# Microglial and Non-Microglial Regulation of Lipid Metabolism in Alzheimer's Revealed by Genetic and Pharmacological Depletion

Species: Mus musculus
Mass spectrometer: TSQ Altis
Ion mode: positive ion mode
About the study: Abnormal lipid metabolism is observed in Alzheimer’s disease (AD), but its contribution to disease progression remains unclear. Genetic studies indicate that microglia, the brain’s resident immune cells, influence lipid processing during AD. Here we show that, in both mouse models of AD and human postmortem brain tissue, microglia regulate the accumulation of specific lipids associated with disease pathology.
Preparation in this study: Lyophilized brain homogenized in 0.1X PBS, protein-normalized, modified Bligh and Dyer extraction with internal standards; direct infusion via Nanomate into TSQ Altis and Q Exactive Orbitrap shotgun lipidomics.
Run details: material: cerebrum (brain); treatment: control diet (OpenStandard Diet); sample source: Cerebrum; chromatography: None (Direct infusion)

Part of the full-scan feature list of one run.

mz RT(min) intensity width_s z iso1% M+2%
664.6 6.80 1.9e5 16 - - -
997.7 6.81 2.7e5 21 - - -
980.2 6.81 2.7e5 11 - - -
963.9 6.81 2.7e5 7 - - -
703.6 6.81 2.5e5 8 - - -
654.3 6.81 2.5e5 6 - - -
617.5 6.81 2.4e5 5 - - -
704.8 6.81 2.4e5 10 - - -
660.0 6.81 1.6e5 12 - - -
963.3 6.83 2.4e5 4 - - -
618.6 6.83 2.2e5 28 - - -
616.7 6.83 2.2e5 14 - - -
715.1 6.83 2.1e5 10 - - -
638.6 6.83 1.9e5 4 - - -
911.9 6.84 2.7e5 6 - - -
920.0 6.84 2.7e5 22 - - -
921.2 6.84 2.7e5 12 - - -
969.8 6.84 2.6e5 17 - - -
968.9 6.84 2.5e5 9 - - -
629.2 6.84 2.3e5 6 - - -
639.6 6.84 2.0e5 7 - - -
603.7 6.84 1.9e5 8 - - -
904.9 6.85 2.5e5 10 - - -
608.6 6.85 1.1e5 10 - - -
882.3 6.87 2.7e5 8 - - -
690.1 6.87 2.7e5 17 - - -
910.2 6.87 2.4e5 9 - - -
989.0 6.87 2.4e5 10 - - -
983.3 6.87 2.2e5 4 - - -
959.1 6.88 2.8e5 6 - - -
972.9 6.88 2.2e5 10 - - -
666.2 6.88 2.0e5 16 - - -
655.9 6.88 1.8e5 6 - - -
636.6 6.88 1.6e5 7 - - -
989.9 6.89 2.8e5 6 - - -
904.0 6.89 2.6e5 10 - - -
961.2 6.89 2.5e5 6 - - -
872.1 6.89 2.3e5 6 - - -
929.1 6.91 2.7e5 21 - - -
877.1 6.91 2.5e5 10 - - -
951.9 6.91 2.4e5 6 - - -
999.5 6.91 2.4e5 8 - - -
663.3 6.91 2.3e5 14 - - -
967.3 6.91 2.3e5 11 - - -
619.9 6.91 1.6e5 6 - - -
983.8 6.92 2.7e5 26 - - -
658.8 6.92 2.7e5 9 - - -
960.2 6.92 2.4e5 12 - - -
649.8 6.92 1.9e5 6 - - -
686.1 6.92 1.9e5 14 - - -
968.6 6.93 2.8e5 5 - - -
894.1 6.93 2.7e5 6 - - -
995.0 6.93 2.6e5 9 - - -
637.6 6.93 2.5e5 10 - - -
974.0 6.93 2.5e5 11 - - -
952.8 6.93 2.4e5 6 - - -
992.0 6.93 2.3e5 9 - - -
936.2 6.93 2.1e5 6 - - -
633.1 6.93 2.1e5 7 - - -
868.1 6.95 2.8e5 7 - - -
985.9 6.95 2.5e5 6 - - -
993.8 6.95 2.4e5 8 - - -
979.9 6.95 2.4e5 10 - - -
985.1 6.95 2.4e5 6 - - -
648.9 6.95 2.2e5 11 - - -
968.3 6.96 2.8e5 18 - - -
903.1 6.96 2.7e5 5 - - -
981.2 6.96 2.7e5 48 - - -
658.3 6.96 2.3e5 21 - - -
659.2 6.96 2.3e5 3 - - -
991.1 6.96 2.1e5 5 - - -
676.8 6.96 1.6e5 6 - - -
935.3 6.97 2.2e5 7 - - -
643.9 6.97 1.7e5 5 - - -
947.6 9.35 2.6e5 30 - - -
555.3 9.35 2.4e5 17 - - -
438.2 9.35 2.1e5 27 - - -
933.9 9.37 2.8e5 23 - - -
575.8 9.37 2.8e5 10 - - -
967.6 9.37 2.7e5 38 - - -
983.0 9.37 2.5e5 13 - - -
429.2 9.37 2.5e5 42 - - -
427.2 9.37 2.3e5 42 - - -
388.2 9.37 2.2e5 22 - - -
558.9 9.37 2.1e5 8 - - -
464.2 9.37 2.1e5 25 - - -
473.3 9.37 2.0e5 14 - - -
488.3 9.39 2.8e5 42 - - -
609.5 9.39 2.5e5 7 - - -
959.3 9.41 2.8e5 182 - - -
602.3 9.41 2.8e5 33 - - -
974.6 9.41 2.6e5 9 - - -
571.5 9.41 2.5e5 175 - - -
497.1 9.41 2.0e5 31 - - -
949.1 9.44 2.8e5 18 1 78 -
987.3 9.44 2.7e5 14 - - -
965.3 9.44 2.6e5 25 - - -
407.2 9.44 2.6e5 42 - - -
986.6 9.44 2.5e5 20 - - -
924.1 9.44 2.4e5 14 - - -
